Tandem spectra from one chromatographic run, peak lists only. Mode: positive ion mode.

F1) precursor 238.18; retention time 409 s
133.0420   26; 138.0284   116; 150.1143   41; 164.0775   58; 167.9100   24; 175.0417   24; 178.0944   515; 178.9742   39; 181.9307   26; 192.0380   229; 193.1339   48; 194.0015   149; 195.2121   25; 196.0644   47; 202.1161   47; 208.0976   81; 209.0769   21; 210.0318   109; 210.9432   19; 220.0899   1000; 220.9302   138; 229.1408   40

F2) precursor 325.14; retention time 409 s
221.0941   24; 247.1281   22; 261.0547   46; 263.0641   54; 264.0652   21; 265.0685   45; 266.0612   26; 268.1592   247; 269.0964   205; 277.0740   25; 279.0744   138; 279.9952   34; 281.2028   82; 289.0794   75; 293.1279   22; 295.2325   77; 306.3244   40; 307.1104   1000; 308.1081   147; 315.7212   26; 316.2508   26; 325.1357   117

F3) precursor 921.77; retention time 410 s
463.1043   104; 486.1730   100; 506.5083   120; 540.5440   106; 727.0821   132; 782.9775   90; 806.1308   90; 830.9899   180; 856.9335   87; 859.3801   102; 864.8069   237; 867.0716   207; 872.3140   85; 876.9392   332; 877.5128   212; 885.2430   122; 890.3937   208; 891.3286   168; 896.8226   144; 899.1354   247; 903.2348   1000; 904.2681   120

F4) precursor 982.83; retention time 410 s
431.2330   88; 475.7763   137; 487.0865   127; 493.0159   88; 523.5450   104; 554.1948   160; 692.4882   122; 728.1199   122; 749.9985   151; 784.3713   177; 814.3250   104; 821.3256   148; 825.0122   88; 830.0774   84; 900.1577   145; 932.3828   107; 933.6697   129; 935.2198   93; 937.9799   115; 946.1794   288; 964.0838   1000; 965.3135   266

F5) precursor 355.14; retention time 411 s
290.3115   26; 291.0974   25; 292.3117   29; 293.1036   75; 294.1788   67; 295.2039   56; 296.1421   29; 308.1500   38; 309.1177   144; 310.1387   88; 311.1473   117; 312.1063   32; 318.1902   36; 319.0293   124; 320.1521   35; 323.0388   27; 325.2940   82; 327.1190   44; 336.1812   262; 337.0947   1000; 338.0558   151; 345.8208   36

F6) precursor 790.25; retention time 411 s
373.3971   45; 411.3330   67; 528.0502   56; 538.2756   50; 577.9836   54; 598.0568   59; 610.0900   66; 641.3272   63; 687.2664   52; 692.2743   45; 710.2441   81; 718.3661   50; 728.0791   111; 743.6495   48; 744.3610   70; 745.5642   45; 746.2906   202; 750.4070   61; 753.9578   149; 760.3508   127; 772.1678   1000; 780.7277   100

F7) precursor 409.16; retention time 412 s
321.0780   17; 329.1826   25; 331.1761   19; 344.9561   45; 346.1261   19; 347.0884   69; 348.1622   29; 349.2059   27; 350.1507   19; 355.1272   27; 363.0421   103; 364.1837   29; 365.1273   115; 365.9529   20; 367.1151   18; 373.0538   133; 374.2536   28; 379.1758   85; 381.1217   41; 390.3015   146; 391.1167   1000; 392.1660   157

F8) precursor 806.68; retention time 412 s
338.3347   84; 406.0466   78; 426.7811   72; 442.3399   70; 504.1897   94; 509.0906   74; 539.7335   79; 584.1941   69; 602.3886   115; 606.9217   98; 670.0645   76; 698.3224   64; 725.9965   70; 734.1649   85; 742.1797   75; 744.1992   83; 762.1887   80; 770.2391   171; 771.1702   96; 776.4299   150; 788.0522   1000; 789.0486   313

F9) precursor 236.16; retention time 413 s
136.1055   39; 138.0400   23; 149.9804   25; 164.1167   23; 165.0271   24; 175.1085   40; 176.0755   151; 177.0038   49; 178.0321   101; 179.1673   23; 180.0678   99; 190.0871   178; 192.0146   163; 193.0232   29; 194.1218   126; 200.0982   40; 200.9908   31; 206.1096   77; 208.2045   63; 218.1024   1000; 218.9593   129; 227.1680   75

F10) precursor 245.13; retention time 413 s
118.0991   8; 142.9465   7; 144.9773   29; 158.0132   170; 174.1473   7; 182.1095   8; 184.1212   32; 185.1349   22; 199.0859   71; 200.0373   15; 201.0976   30; 202.0360   9; 203.0733   14; 209.1622   8; 213.0936   14; 214.0551   8; 214.8445   11; 217.1251   30; 226.2260   14; 227.0217   195; 228.1037   30; 245.1290   1000

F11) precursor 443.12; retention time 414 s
286.1677   40; 363.2905   35; 379.1085   86; 381.1771   88; 382.1177   37; 388.9049   70; 396.1309   50; 397.0516   115; 398.1656   95; 399.1079   147; 400.1906   42; 406.1643   57; 407.0658   206; 408.0271   41; 410.9985   42; 412.0087   86; 413.1231   102; 415.1891   44; 424.1325   554; 425.1586   1000; 426.1046   213; 433.7171   83

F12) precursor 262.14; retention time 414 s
148.1473   31; 150.1090   35; 178.1637   30; 189.0709   28; 189.9811   42; 201.0876   32; 202.0415   56; 203.1270   35; 204.0842   55; 216.0884   130; 217.1399   30; 218.0565   127; 219.0423   27; 220.0790   79; 226.0237   48; 230.1333   32; 232.0426   68; 234.1566   82; 243.1600   77; 244.0766   1000; 245.1103   129; 253.0226   29

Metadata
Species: Ircinia campana
Mass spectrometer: 7T LTQ FT Ultra, Thermo Fisher Scientific
Study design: Dissolved organic matter in reef seawater was profiled to test how sponge metabolism changes its composition. Seawater entering (inhalant) and exiting (exhalent) two Caribbean sponge species was compared with off reef seawater.
Treatment: inhalant reef water
Setting: near-shore hard bottom reef
Material: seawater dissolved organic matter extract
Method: reverse phase LC, positive ESI, FT-ICR
Project: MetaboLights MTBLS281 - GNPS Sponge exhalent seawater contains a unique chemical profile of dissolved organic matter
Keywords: Coral reef sea water
MassIVE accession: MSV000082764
